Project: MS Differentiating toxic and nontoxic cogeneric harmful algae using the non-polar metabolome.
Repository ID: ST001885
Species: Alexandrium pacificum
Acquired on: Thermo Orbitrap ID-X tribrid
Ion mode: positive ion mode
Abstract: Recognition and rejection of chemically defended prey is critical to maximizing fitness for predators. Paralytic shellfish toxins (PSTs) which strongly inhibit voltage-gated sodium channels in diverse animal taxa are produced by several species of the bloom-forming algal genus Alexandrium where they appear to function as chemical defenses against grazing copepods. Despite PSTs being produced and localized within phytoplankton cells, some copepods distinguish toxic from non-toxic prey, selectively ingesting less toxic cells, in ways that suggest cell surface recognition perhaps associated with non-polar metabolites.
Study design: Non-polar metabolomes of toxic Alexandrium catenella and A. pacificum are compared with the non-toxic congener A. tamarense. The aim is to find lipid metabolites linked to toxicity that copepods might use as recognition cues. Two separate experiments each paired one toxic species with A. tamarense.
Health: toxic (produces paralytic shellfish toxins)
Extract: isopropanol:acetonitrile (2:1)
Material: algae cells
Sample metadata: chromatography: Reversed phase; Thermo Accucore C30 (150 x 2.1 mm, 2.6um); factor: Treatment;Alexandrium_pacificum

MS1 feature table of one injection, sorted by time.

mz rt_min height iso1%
200.276 3.84 6.0e5 -
1609.185 3.85 1.8e6 107
1622.181 3.85 1.7e6 110
807.083 3.85 1.6e6 -
825.594 3.85 8.5e5 -
738.528 3.86 3.4e6 45
173.449 3.86 1.8e6 -
1500.168 3.86 1.7e6 63
794.202 3.86 1.6e6 -
549.488 3.86 9.5e5 -
396.420 3.88 2.1e6 43
1851.111 3.88 8.2e5 -
602.478 3.89 2.9e6 -
744.599 3.89 2.4e6 57
1484.064 3.89 1.9e6 -
385.274 3.89 1.4e6 -
729.571 3.89 6.8e5 -
764.544 3.90 2.3e6 -
1481.069 3.90 2.2e6 95
643.472 3.90 2.1e6 51
333.242 3.90 2.1e6 -
928.636 3.90 1.3e6 69
768.578 3.91 2.6e6 51
622.504 3.91 1.3e6 -
768.562 3.92 2.6e6 40
1343.940 3.92 2.2e6 110
782.593 3.92 1.4e6 47
699.439 3.92 1.2e6 -
349.237 3.92 1.1e6 -
728.567 3.92 9.4e5 -
573.488 3.92 9.4e5 -
812.598 3.92 6.9e5 -
738.507 3.92 6.9e5 54
852.677 3.93 1.1e6 69
726.588 3.93 9.1e5 57
570.488 3.93 6.4e5 -
588.499 3.93 2.7e6 46
705.520 3.93 1.3e6 36
728.604 3.93 9.0e5 -
627.460 3.93 8.5e5 43
624.499 3.93 6.8e5 -
702.510 3.93 5.8e5 -
765.542 3.94 1.3e6 42
650.536 3.94 7.6e5 -
676.492 3.94 7.4e5 -
635.503 3.94 5.8e5 40
858.645 3.94 5.6e5 60
982.646 3.96 3.1e6 65
488.431 3.96 2.4e6 30
644.492 3.96 1.7e6 41
839.528 3.96 1.6e6 47
816.635 3.96 6.2e5 67
516.462 3.97 3.8e6 33
471.404 3.97 2.7e6 40
558.509 3.97 1.1e6 38
493.386 3.97 1.0e6 33
383.331 3.97 5.8e5 -
1086.925 3.97 5.6e5 36
895.844 3.98 1.5e6 57
798.646 3.98 5.8e5 46
661.519 3.98 5.5e5 35
752.567 3.99 3.8e6 46
714.507 4.00 1.1e6 31
951.006 4.00 6.7e5 58
498.536 4.01 2.4e6 35
794.578 4.01 1.8e6 44
522.597 4.01 1.5e6 36
871.868 4.01 1.2e6 47
860.588 4.01 8.1e5 57
483.500 4.01 7.1e5 40
540.583 4.01 6.5e5 37
659.465 4.02 3.5e6 45
447.428 4.02 2.7e6 29
936.991 4.02 2.6e6 67
469.484 4.02 2.2e6 30
1007.873 4.02 1.7e6 77
1061.922 4.02 1.7e6 88
985.891 4.02 1.7e6 75
882.615 4.02 1.2e6 57
1035.906 4.02 9.0e5 87
637.483 4.02 8.5e5 37
1274.325 4.02 8.2e5 65
1083.904 4.02 8.0e5 72
653.475 4.02 7.8e5 -
649.519 4.02 7.7e5 47
1057.888 4.02 6.4e5 62
173.449 4.02 6.3e5 -
611.467 4.02 5.8e5 45
633.507 4.03 1.9e6 29
822.586 4.03 1.2e6 38
543.441 4.03 1.1e6 35
660.519 4.03 9.1e5 -
633.449 4.04 2.5e6 44
682.541 4.04 2.2e6 37
561.451 4.04 1.9e6 38
842.650 4.04 9.6e5 56
1143.877 4.04 7.8e5 86
1219.909 4.04 6.2e5 78
1035.964 4.04 5.9e5 56
815.724 4.05 1.8e6 50
